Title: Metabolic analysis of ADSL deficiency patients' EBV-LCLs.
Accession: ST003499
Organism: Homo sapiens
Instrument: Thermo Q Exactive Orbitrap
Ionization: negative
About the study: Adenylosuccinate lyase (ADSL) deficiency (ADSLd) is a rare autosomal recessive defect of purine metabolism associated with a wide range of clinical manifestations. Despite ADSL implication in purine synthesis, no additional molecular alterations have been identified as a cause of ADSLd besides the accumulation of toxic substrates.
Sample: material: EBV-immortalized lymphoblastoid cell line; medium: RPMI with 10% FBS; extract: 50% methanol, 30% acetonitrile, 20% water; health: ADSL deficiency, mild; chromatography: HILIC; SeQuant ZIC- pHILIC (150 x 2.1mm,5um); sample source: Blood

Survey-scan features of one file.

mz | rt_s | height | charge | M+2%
382.845 | 1107 | 1.2e5 | - | -
436.775 | 1107 | 1.1e5 | - | -
134.970 | 1107 | 1.1e5 | - | -
183.965 | 1107 | 1.1e5 | - | -
134.926 | 1107 | 9.6e4 | - | -
201.945 | 1107 | 8.7e4 | - | -
458.757 | 1107 | 8.5e4 | - | -
222.903 | 1107 | 7.8e4 | - | -
338.816 | 1107 | 7.8e4 | - | -
520.756 | 1107 | 7.3e4 | - | -
190.892 | 1107 | 7.3e4 | - | -
376.801 | 1107 | 6.8e4 | - | -
374.774 | 1107 | 6.5e4 | - | -
336.809 | 1107 | 6.0e4 | - | -
400.790 | 1107 | 5.7e4 | - | -
294.826 | 1107 | 5.3e4 | - | -
254.872 | 1108 | 1.9e5 | - | -
172.926 | 1108 | 1.5e5 | - | -
116.955 | 1108 | 1.2e5 | - | -
422.799 | 1108 | 7.1e4 | - | -
482.736 | 1108 | 5.4e4 | - | -
294.856 | 1108 | 5.0e4 | - | -
129.092 | 1109 | 5.5e5 | - | -
74.968 | 1109 | 1.4e5 | - | -
125.900 | 1109 | 1.3e5 | - | -
196.926 | 1109 | 8.9e4 | - | -
99.009 | 1109 | 7.1e4 | - | -
100.004 | 1109 | 7.0e4 | - | -
146.980 | 1109 | 4.8e4 | - | -
111.009 | 1109 | 4.8e4 | - | -
156.940 | 1110 | 1.4e5 | - | -
127.897 | 1112 | 7.7e4 | - | -
306.077 | 1112 | 4.5e4 | - | -
102.056 | 1114 | 5.5e5 | - | -
315.058 | 1114 | 4.6e4 | - | -
488.783 | 1114 | 4.5e4 | - | -
85.030 | 1115 | 3.2e5 | - | -
100.989 | 1115 | 7.3e4 | - | -
532.772 | 1115 | 6.3e4 | - | -
137.001 | 1115 | 4.5e4 | - | -
